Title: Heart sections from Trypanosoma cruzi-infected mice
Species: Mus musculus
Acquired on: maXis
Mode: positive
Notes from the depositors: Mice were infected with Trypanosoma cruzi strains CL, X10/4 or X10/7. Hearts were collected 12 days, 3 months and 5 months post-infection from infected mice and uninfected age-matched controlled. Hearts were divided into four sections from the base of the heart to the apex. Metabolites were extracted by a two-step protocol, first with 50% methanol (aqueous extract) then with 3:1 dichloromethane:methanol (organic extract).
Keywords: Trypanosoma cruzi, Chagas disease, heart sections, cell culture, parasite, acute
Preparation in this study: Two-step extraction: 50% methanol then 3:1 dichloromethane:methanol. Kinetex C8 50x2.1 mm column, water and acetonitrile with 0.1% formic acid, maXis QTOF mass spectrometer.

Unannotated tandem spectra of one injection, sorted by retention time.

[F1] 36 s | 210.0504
over 33%: m/z 86.0983
8 to 33%: m/z 210.0532 132.1031 87.1018
up to 8%: m/z 179.0685 137.0459 117.0614 86.0684 83.0679

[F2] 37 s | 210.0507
over 33%: m/z 86.0979
8 to 33%: m/z 210.0513 132.1029
up to 8%: m/z 206.9418 190.9053 158.0967 133.1001 122.0988 113.9625 87.1022 84.9614 82.9463 80.9481 79.0568 79.0251

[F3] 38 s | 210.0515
over 33%: m/z 86.0981
8 to 33%: m/z 132.1032 82.9455
up to 8%: m/z 206.9319 131.9359 85.0279 84.0861

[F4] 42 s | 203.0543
over 33%: m/z 112.1124
8 to 33%: m/z 203.0548 200.1504 146.0625 146.0494 143.0719 120.1107 118.0702 97.0902 86.0983 85.0850 85.0323 84.9578 84.0847 84.0452 80.0527
up to 8%: m/z 176.9739 129.1416 91.0583 85.0045

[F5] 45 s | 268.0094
over 33%: m/z 137.0471 136.0621
8 to 33%: m/z 210.0480 194.9248 188.9982 173.0678 164.9339 138.0536 127.0836 120.0839 117.9891 110.0719 103.0549 98.0619 97.0330 84.0842 82.0546 81.0713 80.9482
up to 8%: m/z 130.0666 117.9728 108.9724

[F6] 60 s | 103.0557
over 33%: m/z 103.0555
8 to 33%: m/z 95.0505
up to 8%: m/z 77.0404

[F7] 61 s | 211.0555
over 33%: m/z 176.9755 129.9361 125.0703 84.9639
8 to 33%: m/z 168.9555 167.9478 85.9984

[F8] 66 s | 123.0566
over 33%: m/z 123.0569 80.0507
8 to 33%: m/z 96.0451
up to 8%: m/z 106.0330 78.0352

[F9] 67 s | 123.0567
over 33%: m/z 123.0563 80.0513
8 to 33%: m/z 96.0451 78.0354
up to 8%: m/z 106.0294 79.0411

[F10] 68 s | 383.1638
over 33%: m/z 110.0720
8 to 33%: m/z 372.1313 293.9967 275.0526 253.0942 249.0641 237.9739 176.0679 166.9981 148.0570 146.0594 102.0626 98.0998 88.0391 84.0830 84.0472
up to 8%: m/z 291.8756 275.1313 149.9574 130.9930 130.0702 113.0737

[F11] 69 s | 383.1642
over 33%: m/z 110.0718
8 to 33%: m/z 349.1563 327.9334 300.8697 289.9369 285.1693 275.1275 189.0753 186.1264 181.1111 166.0841 138.0668 124.0716 116.0597 99.0816 98.9958 91.0567 86.0960 86.0649 84.0457 83.0617 80.9527

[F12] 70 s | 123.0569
over 33%: m/z 123.0570 80.0511
8 to 33%: m/z 96.0459
up to 8%: m/z 106.0302 95.0604 81.0539 78.0354
